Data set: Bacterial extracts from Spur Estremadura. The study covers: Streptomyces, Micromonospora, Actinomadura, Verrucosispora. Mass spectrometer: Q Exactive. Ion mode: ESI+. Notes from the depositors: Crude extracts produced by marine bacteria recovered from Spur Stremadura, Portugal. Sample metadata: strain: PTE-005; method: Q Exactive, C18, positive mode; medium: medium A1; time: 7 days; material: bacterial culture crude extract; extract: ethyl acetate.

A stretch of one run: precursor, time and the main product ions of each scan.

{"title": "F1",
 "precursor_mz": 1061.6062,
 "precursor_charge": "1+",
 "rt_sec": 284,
 "ms2": [[129.9675, 4], [132.0295, 4], [135.8456, 5], [271.1523, 6], [341.1592, 6], [351.2114, 5], [493.2613, 19], [533.2930, 9], [547.2595, 4], [551.3034, 45], [591.3326, 12], [609.3442, 30], [1061.6058, 100]]}

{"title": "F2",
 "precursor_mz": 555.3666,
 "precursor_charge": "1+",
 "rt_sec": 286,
 "ms2": [[105.0702, 2], [147.0803, 7], [161.0959, 25], [164.0931, 3], [175.1117, 20], [189.1273, 11], [203.1424, 2], [245.1897, 5], [392.2791, 37], [408.2753, 100]]}

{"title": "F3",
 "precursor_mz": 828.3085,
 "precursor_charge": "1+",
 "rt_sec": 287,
 "ms2": [[89.0601, 3], [102.0917, 100], [149.0233, 12], [193.0494, 12], [828.3074, 21]]}

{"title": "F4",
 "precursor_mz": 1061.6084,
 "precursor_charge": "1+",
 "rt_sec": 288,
 "ms2": [[211.0649, 3], [220.2284, 3], [243.1213, 3], [257.1373, 3], [271.1529, 4], [307.7010, 3], [341.1610, 4], [359.2073, 3], [375.1989, 3], [475.2515, 3], [493.2603, 23], [533.2966, 11], [544.5210, 3], [551.3025, 38], [591.3327, 4], [609.3456, 31], [667.3895, 7], [736.2924, 3], [1061.6064, 100]]}

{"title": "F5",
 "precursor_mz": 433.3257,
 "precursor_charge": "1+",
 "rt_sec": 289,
 "ms2": [[87.0446, 3], [147.0807, 2], [161.0959, 10], [175.1117, 6], [189.1276, 5], [245.1896, 4], [274.1604, 2], [358.2547, 100], [433.3233, 68]]}

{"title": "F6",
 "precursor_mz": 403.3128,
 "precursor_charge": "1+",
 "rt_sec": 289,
 "ms2": [[87.0445, 4], [149.0232, 2], [161.0959, 6], [175.1117, 12], [189.1272, 3], [245.1897, 3], [274.1606, 2], [288.1759, 3], [358.2548, 100], [403.3127, 81]]}

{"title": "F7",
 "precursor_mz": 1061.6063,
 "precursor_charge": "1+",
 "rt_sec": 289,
 "ms2": [[91.9258, 3], [106.0553, 2], [199.0918, 2], [243.1222, 4], [257.1354, 4], [280.8246, 3], [301.1656, 4], [317.1584, 4], [341.1589, 4], [417.2088, 3], [435.2179, 3], [475.2544, 5], [475.9596, 3], [493.2631, 18], [533.2956, 9], [549.0754, 3], [551.3039, 43], [591.3389, 8], [609.3464, 35], [667.3920, 11], [1045.2030, 3], [1061.6068, 100]]}

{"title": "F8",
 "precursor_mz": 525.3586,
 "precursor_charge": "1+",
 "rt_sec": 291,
 "ms2": [[87.0446, 8], [105.0702, 2], [135.0805, 2], [146.0811, 3], [147.0803, 7], [161.0960, 22], [175.1117, 48], [189.1272, 18], [231.1741, 8], [336.2168, 9], [356.2396, 3], [378.2641, 100], [392.2791, 3]]}

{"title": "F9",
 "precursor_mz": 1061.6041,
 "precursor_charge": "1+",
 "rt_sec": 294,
 "ms2": [[91.9252, 6], [106.9346, 3], [203.2508, 3], [227.0889, 3], [271.1526, 4], [329.1935, 6], [360.2204, 3], [375.2016, 5], [475.2544, 8], [493.2634, 22], [533.2982, 13], [551.3021, 49], [579.1132, 3], [591.3423, 9], [609.3467, 46], [667.3890, 13], [1061.6073, 100]]}

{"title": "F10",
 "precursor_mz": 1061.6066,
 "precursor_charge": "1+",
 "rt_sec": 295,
 "ms2": [[76.0386, 4], [161.8259, 5], [199.0928, 6], [228.8592, 4], [257.1348, 6], [271.1522, 5], [341.1576, 5], [416.6843, 5], [442.2986, 5], [475.2537, 8], [493.2609, 26], [533.2890, 14], [551.3036, 54], [591.3303, 10], [609.3450, 60], [667.3839, 25], [1061.6085, 100]]}

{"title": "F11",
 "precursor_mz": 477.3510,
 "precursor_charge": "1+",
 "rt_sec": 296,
 "ms2": [[161.0959, 11], [175.1116, 6], [189.1274, 3], [203.1430, 2], [234.1295, 7], [259.2052, 3], [274.1609, 7], [288.1766, 2], [358.2551, 2], [372.2704, 100], [477.3515, 64]]}

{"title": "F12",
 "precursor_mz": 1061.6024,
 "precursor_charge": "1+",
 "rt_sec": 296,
 "ms2": [[199.0935, 7], [245.0309, 7], [257.1350, 10], [358.2544, 8], [375.2011, 8], [399.1939, 10], [475.2483, 15], [480.1321, 6], [493.2639, 30], [533.2910, 25], [551.3035, 67], [591.3295, 9], [609.3465, 54], [667.3896, 26], [1061.6056, 100]]}

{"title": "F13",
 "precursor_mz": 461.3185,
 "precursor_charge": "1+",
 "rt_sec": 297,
 "ms2": [[161.0959, 8], [175.1116, 14], [189.1271, 4], [245.1898, 3], [274.1603, 2], [288.1765, 3], [358.2547, 100], [461.3183, 25]]}

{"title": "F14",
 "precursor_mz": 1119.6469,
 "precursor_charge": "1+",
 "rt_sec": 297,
 "ms2": [[123.9410, 4], [132.8712, 4], [271.1502, 6], [306.3662, 10], [341.1569, 6], [399.1969, 4], [445.0573, 4], [493.2635, 21], [533.2903, 7], [551.3032, 41], [558.4780, 4], [591.3323, 13], [609.3445, 48], [649.3766, 6], [667.3859, 14], [710.9361, 6], [913.6229, 5], [1119.6503, 100]]}

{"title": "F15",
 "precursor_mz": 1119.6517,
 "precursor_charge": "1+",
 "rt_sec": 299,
 "ms2": [[141.1113, 5], [268.7050, 5], [301.1629, 7], [341.1557, 8], [369.8854, 5], [475.2507, 6], [493.2625, 13], [533.2888, 12], [551.3042, 47], [591.3342, 10], [609.3464, 46], [667.3853, 18], [728.7302, 6], [929.3754, 5], [1119.6482, 100]]}

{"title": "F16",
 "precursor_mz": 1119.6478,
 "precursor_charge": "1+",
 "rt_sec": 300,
 "ms2": [[243.1205, 7], [285.1303, 5], [301.1610, 5], [306.3236, 5], [306.3794, 9], [364.0982, 4], [404.1170, 4], [493.2599, 18], [533.2918, 9], [551.3035, 41], [591.3369, 10], [609.3463, 42], [649.3624, 4], [667.3832, 13], [1119.6487, 100]]}

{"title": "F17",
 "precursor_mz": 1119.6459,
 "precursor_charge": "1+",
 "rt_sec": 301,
 "ms2": [[167.9294, 5], [199.0939, 7], [215.1248, 6], [243.1203, 5], [257.1374, 7], [341.1548, 8], [393.0513, 5], [425.1010, 5], [458.7634, 6], [493.2600, 15], [533.2911, 10], [551.3022, 49], [591.3336, 8], [609.3452, 53], [649.3699, 9], [667.3872, 31], [1119.6484, 100]]}

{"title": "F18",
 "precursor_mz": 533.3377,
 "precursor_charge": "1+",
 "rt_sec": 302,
 "ms2": [[147.0803, 2], [155.0700, 3], [161.0958, 9], [175.1116, 19], [189.1272, 3], [231.1742, 4], [237.0757, 3], [238.0790, 2], [281.1010, 3], [282.1051, 4], [343.2427, 2], [344.2392, 100], [410.1521, 2], [454.1780, 2], [533.3400, 17]]}

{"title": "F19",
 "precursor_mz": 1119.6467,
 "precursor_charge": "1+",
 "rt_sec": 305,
 "ms2": [[109.9788, 5], [128.1263, 6], [257.1362, 7], [306.3623, 10], [335.2674, 6], [341.1569, 7], [388.1744, 7], [475.2447, 9], [493.2620, 17], [551.3038, 53], [586.3891, 6], [591.3329, 17], [609.3446, 58], [650.1324, 6], [667.3917, 30], [683.3082, 7], [775.5364, 8], [844.5443, 7], [1059.5597, 7], [1119.6483, 100]]}

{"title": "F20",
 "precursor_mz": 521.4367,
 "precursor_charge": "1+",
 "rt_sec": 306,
 "ms2": [[87.0445, 17], [147.0802, 2], [161.0958, 3], [175.1114, 2], [288.2314, 3], [306.2423, 6], [332.2580, 16], [358.2547, 11], [373.2734, 3], [374.2749, 7], [392.2791, 100]]}

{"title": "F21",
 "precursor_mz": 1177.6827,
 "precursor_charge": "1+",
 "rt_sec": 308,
 "ms2": [[82.0326, 5], [149.0230, 8], [153.1863, 6], [156.0896, 7], [169.1576, 6], [215.1244, 8], [301.1618, 17], [306.3436, 11], [306.3702, 9], [343.9293, 6], [361.7577, 7], [493.2634, 8], [512.8693, 7], [533.2944, 13], [551.3034, 40], [591.3328, 8], [609.3474, 56], [649.3751, 16], [667.3862, 32], [725.4189, 12], [1177.6925, 100]]}

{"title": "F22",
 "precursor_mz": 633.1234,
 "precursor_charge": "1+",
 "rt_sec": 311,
 "ms2": [[89.0602, 2], [116.9635, 19], [132.9584, 3], [134.9738, 9], [149.0232, 4], [158.9738, 3], [160.9893, 19], [176.9843, 6], [179.0000, 100], [180.0028, 2], [193.0494, 7], [202.0159, 5], [205.0155, 4], [222.0180, 6], [264.0075, 3], [265.0136, 4], [277.9871, 2], [307.9971, 3], [309.0043, 11], [326.0071, 2], [327.0114, 2], [335.0208, 8], [353.0306, 8], [358.2545, 11], [396.0499, 5], [397.0572, 62], [398.0610, 5], [633.1235, 8]]}

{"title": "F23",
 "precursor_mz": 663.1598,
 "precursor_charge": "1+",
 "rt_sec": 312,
 "ms2": [[100.9914, 5], [119.0017, 6], [145.0170, 15], [163.0276, 58], [181.0382, 9], [249.0067, 6], [293.0328, 20], [311.0433, 16], [319.0486, 3], [337.0591, 6], [381.0853, 100]]}

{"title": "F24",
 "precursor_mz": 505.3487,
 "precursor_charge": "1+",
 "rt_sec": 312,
 "ms2": [[114.0722, 3], [121.0649, 3], [147.0802, 4], [161.0958, 16], [175.1116, 8], [189.1270, 7], [234.1291, 6], [245.1896, 12], [358.2545, 100], [445.2760, 3], [505.3441, 28]]}

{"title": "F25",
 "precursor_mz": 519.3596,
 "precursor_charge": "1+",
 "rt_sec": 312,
 "ms2": [[114.0722, 3], [121.0648, 3], [147.0801, 3], [161.0958, 11], [175.1115, 7], [189.1271, 6], [203.1429, 4], [234.1292, 12], [259.2052, 6], [274.1605, 4], [288.1762, 3], [372.2702, 100], [519.3604, 41]]}

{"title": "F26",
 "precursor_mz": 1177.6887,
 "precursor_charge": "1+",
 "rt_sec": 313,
 "ms2": [[89.0602, 19], [149.0231, 53], [150.0268, 26], [167.0713, 7], [193.0501, 12], [257.1331, 7], [281.1002, 9], [301.1635, 8], [306.3122, 7], [306.3416, 12], [306.3689, 7], [309.0803, 11], [329.1928, 7], [341.1600, 7], [473.1466, 11], [474.1468, 15], [475.1468, 9], [476.1520, 9], [493.2611, 15], [533.2953, 9], [534.9200, 6], [551.3047, 48], [591.3299, 20], [609.3453, 53], [649.3671, 10], [667.3875, 44], [725.4258, 16], [1177.6909, 100]]}

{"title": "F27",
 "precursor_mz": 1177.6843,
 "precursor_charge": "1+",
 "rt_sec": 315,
 "ms2": [[89.0602, 6], [91.9256, 5], [149.0231, 13], [199.0948, 6], [246.8822, 5], [257.1355, 6], [329.1931, 6], [359.2043, 7], [399.2029, 6], [457.0627, 6], [493.2593, 14], [533.2932, 8], [551.3038, 41], [591.3290, 12], [609.3430, 51], [649.3737, 11], [667.3871, 34], [725.4268, 20], [736.1875, 6], [774.5742, 5], [838.5652, 5], [966.8676, 5], [1164.4275, 6], [1177.6860, 100]]}

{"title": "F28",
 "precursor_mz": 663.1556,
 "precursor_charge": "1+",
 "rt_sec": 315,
 "ms2": [[100.9913, 5], [119.0016, 5], [145.0171, 13], [163.0276, 57], [181.0382, 8], [249.0069, 5], [293.0329, 22], [311.0434, 16], [319.0481, 3], [337.0585, 6], [381.0854, 100]]}

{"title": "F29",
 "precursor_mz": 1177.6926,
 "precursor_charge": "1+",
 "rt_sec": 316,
 "ms2": [[100.9847, 4], [227.0878, 6], [257.1355, 5], [271.1498, 10], [329.1910, 7], [399.1969, 6], [430.0427, 5], [438.9783, 5], [493.2588, 10], [533.2942, 7], [551.3036, 32], [591.3363, 13], [594.6721, 5], [609.3452, 52], [649.3732, 15], [667.3876, 42], [725.4262, 16], [1072.3983, 5], [1177.6899, 100]]}

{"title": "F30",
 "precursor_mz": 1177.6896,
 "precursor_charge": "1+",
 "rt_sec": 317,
 "ms2": [[87.1062, 4], [161.8935, 5], [248.0371, 4], [257.1352, 5], [271.1526, 6], [306.2531, 10], [306.3082, 5], [329.1915, 10], [399.1992, 6], [493.2628, 8], [533.2895, 6], [551.3029, 31], [591.3334, 16], [609.3455, 54], [649.3728, 15], [667.3851, 38], [725.4263, 11], [1177.6902, 100]]}

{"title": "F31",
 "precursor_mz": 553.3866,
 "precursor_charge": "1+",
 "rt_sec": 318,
 "ms2": [[87.0445, 2], [105.0702, 2], [146.0813, 2], [147.0803, 5], [149.0233, 5], [150.0266, 2], [161.0960, 28], [175.1116, 22], [189.1272, 8], [193.0493, 2], [203.1429, 7], [237.0755, 2], [259.2054, 5], [281.1017, 3], [282.1048, 3], [364.2473, 2], [392.2793, 2], [406.2950, 100]]}

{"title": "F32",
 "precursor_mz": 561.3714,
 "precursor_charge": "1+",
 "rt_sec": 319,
 "ms2": [[161.0959, 18], [175.1116, 11], [189.1272, 3], [203.1430, 2], [259.2057, 3], [274.1606, 11], [288.1765, 4], [371.2741, 2], [372.2704, 100], [414.2612, 11], [561.3707, 19]]}

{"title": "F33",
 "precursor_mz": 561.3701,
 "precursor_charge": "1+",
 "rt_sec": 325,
 "ms2": [[114.0723, 3], [121.0649, 3], [147.0802, 3], [161.0959, 13], [175.1116, 9], [189.1272, 6], [203.1429, 4], [234.1293, 12], [259.2054, 6], [274.1607, 5], [288.1765, 2], [371.2740, 2], [372.2713, 100], [561.3707, 22]]}

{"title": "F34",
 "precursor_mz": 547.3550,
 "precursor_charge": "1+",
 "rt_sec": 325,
 "ms2": [[114.0722, 3], [121.0649, 3], [147.0802, 5], [161.0959, 17], [175.1116, 9], [189.1272, 8], [203.1428, 2], [234.1293, 7], [245.1897, 13], [357.2580, 2], [358.2547, 100], [547.3546, 19]]}

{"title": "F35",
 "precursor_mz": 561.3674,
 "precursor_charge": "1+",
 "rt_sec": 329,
 "ms2": [[114.0722, 4], [121.0648, 4], [147.0803, 5], [161.0959, 17], [175.1116, 8], [189.1272, 7], [203.1429, 5], [234.1293, 13], [259.2053, 9], [274.1605, 5], [288.1766, 3], [371.2740, 2], [372.2725, 100], [414.2612, 2], [456.2714, 8], [561.3707, 23]]}

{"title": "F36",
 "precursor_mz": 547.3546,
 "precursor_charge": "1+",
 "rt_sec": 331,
 "ms2": [[114.0722, 4], [121.0650, 2], [147.0804, 6], [161.0960, 18], [175.1117, 13], [189.1273, 9], [203.1429, 2], [234.1297, 4], [245.1897, 12], [274.1607, 2], [357.2577, 2], [358.2549, 100], [392.2793, 10], [547.3533, 18]]}

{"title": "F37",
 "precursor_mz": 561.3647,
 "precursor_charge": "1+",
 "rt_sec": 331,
 "ms2": [[114.0722, 4], [121.0648, 5], [147.0803, 5], [161.0959, 16], [175.1116, 8], [189.1272, 7], [203.1429, 5], [234.1293, 16], [259.2053, 9], [274.1608, 5], [287.1486, 4], [288.1771, 3], [371.2743, 2], [372.2598, 100], [414.2604, 3], [456.2715, 14], [561.3708, 22]]}

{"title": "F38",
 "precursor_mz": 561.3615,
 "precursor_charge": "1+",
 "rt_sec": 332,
 "ms2": [[114.0722, 3], [121.0648, 3], [147.0801, 3], [161.0958, 9], [175.1115, 5], [189.1272, 4], [203.1430, 3], [234.1292, 12], [259.2054, 6], [274.1606, 2], [287.1488, 3], [372.2480, 100], [414.2605, 2], [456.2717, 13]]}

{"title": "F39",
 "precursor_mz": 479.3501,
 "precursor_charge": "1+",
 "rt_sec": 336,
 "ms2": [[147.0802, 4], [161.0958, 8], [175.1115, 22], [189.1271, 8], [245.1896, 5], [290.2473, 100], [434.2893, 6]]}

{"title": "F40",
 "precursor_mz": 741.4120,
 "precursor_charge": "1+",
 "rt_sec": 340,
 "ms2": [[147.0798, 4], [161.0959, 11], [175.1116, 10], [189.1272, 9], [203.1419, 2], [234.1300, 5], [245.1900, 6], [274.1611, 3], [357.2587, 5], [358.2547, 100], [741.4131, 25]]}

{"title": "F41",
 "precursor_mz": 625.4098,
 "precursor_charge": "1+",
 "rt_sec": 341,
 "ms2": [[81.0339, 3], [87.0445, 7], [91.0546, 3], [105.0700, 4], [109.0286, 5], [119.0856, 4], [133.1016, 5], [135.0805, 3], [146.0813, 2], [147.0804, 16], [151.0751, 3], [161.0959, 70], [161.1323, 3], [165.0907, 3], [167.0699, 4], [171.1168, 3], [175.1117, 39], [189.1272, 19], [203.1430, 4], [227.1789, 3], [232.1174, 3], [245.1897, 12], [358.2563, 3], [392.2792, 96], [418.2915, 3], [434.2909, 5], [436.3047, 10], [478.3157, 100]]}

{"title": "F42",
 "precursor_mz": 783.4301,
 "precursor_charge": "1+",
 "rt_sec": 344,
 "ms2": [[147.0803, 3], [161.0959, 14], [175.1116, 24], [189.1272, 6], [245.1897, 5], [274.1604, 4], [288.1765, 4], [357.2583, 6], [358.2547, 100], [783.4222, 13]]}

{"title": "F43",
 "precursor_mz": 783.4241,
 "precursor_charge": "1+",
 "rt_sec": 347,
 "ms2": [[147.0803, 4], [161.0959, 18], [175.1115, 14], [189.1271, 8], [245.1896, 6], [274.1605, 4], [288.1765, 2], [357.2580, 5], [358.2546, 100], [783.4225, 12]]}

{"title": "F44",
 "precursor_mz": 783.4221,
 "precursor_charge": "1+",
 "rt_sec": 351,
 "ms2": [[147.0803, 5], [161.0959, 14], [175.1116, 10], [189.1272, 9], [203.1429, 3], [234.1293, 3], [245.1896, 7], [274.1604, 3], [357.2580, 6], [358.2547, 100], [783.4222, 13]]}

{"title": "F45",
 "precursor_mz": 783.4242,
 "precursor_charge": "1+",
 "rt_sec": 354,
 "ms2": [[114.0723, 2], [121.0651, 2], [147.0804, 5], [161.0960, 12], [175.1116, 12], [189.1272, 9], [203.1431, 3], [234.1293, 6], [245.1899, 9], [274.1601, 2], [357.2580, 5], [358.2548, 100], [783.4224, 15]]}

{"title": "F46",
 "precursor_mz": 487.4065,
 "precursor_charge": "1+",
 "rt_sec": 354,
 "ms2": [[147.0802, 3], [161.0959, 11], [175.1116, 15], [189.1272, 8], [245.1896, 5], [274.1606, 3], [288.1763, 3], [357.2578, 2], [358.2547, 100], [487.4067, 87]]}

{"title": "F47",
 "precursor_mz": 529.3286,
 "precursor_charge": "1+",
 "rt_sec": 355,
 "ms2": [[87.0445, 6], [105.0702, 3], [119.0855, 3], [133.0649, 2], [133.1012, 3], [147.0804, 14], [147.1167, 3], [151.0752, 2], [161.0959, 31], [161.1323, 3], [163.1115, 3], [171.1165, 3], [175.1116, 29], [189.1272, 19], [203.1429, 6], [245.1898, 11], [340.2266, 13], [434.2898, 100]]}

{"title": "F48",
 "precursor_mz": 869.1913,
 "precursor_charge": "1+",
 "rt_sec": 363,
 "ms2": [[116.9635, 17], [132.9581, 3], [134.9737, 9], [149.0231, 5], [158.9739, 3], [160.9893, 17], [176.9847, 7], [179.0000, 100], [180.0022, 3], [193.0491, 6], [202.0164, 6], [205.0153, 5], [222.0184, 5], [249.0406, 3], [264.0083, 4], [265.0137, 3], [307.9968, 3], [309.0043, 10], [326.0077, 4], [327.0117, 2], [335.0209, 9], [353.0292, 5], [396.0495, 6], [397.0575, 73], [398.0580, 2], [633.1226, 4]]}

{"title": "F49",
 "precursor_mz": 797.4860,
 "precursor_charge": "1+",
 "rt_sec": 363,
 "ms2": [[87.0445, 5], [91.0547, 2], [105.0701, 5], [107.0858, 2], [119.0858, 3], [133.0650, 2], [133.1013, 4], [146.0813, 3], [147.0803, 15], [147.1164, 2], [151.0755, 3], [161.0959, 46], [165.0911, 2], [171.1166, 2], [175.1116, 38], [189.1273, 18], [203.1435, 4], [245.1898, 10], [372.2470, 4], [374.2684, 3], [392.2792, 100], [434.2908, 2], [448.1578, 2], [608.3798, 2], [650.3895, 29]]}

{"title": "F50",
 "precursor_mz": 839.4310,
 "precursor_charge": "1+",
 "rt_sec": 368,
 "ms2": [[105.0701, 2], [133.1011, 2], [147.0803, 8], [161.0959, 31], [171.0626, 22], [175.1116, 25], [189.1272, 15], [203.1430, 4], [245.1897, 10], [319.0784, 42], [332.2581, 11], [374.2686, 23], [406.1477, 3], [414.2610, 100], [434.2906, 2], [448.1573, 74], [563.2610, 4], [610.3356, 2], [650.3195, 5], [692.3398, 44]]}

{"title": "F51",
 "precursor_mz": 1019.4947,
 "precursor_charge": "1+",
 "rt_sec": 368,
 "ms2": [[147.0803, 6], [161.0959, 22], [175.1116, 16], [189.1273, 11], [203.1427, 3], [234.1294, 3], [245.1897, 7], [274.1604, 4], [288.1761, 2], [357.2578, 8], [358.2547, 100], [1019.4909, 5]]}
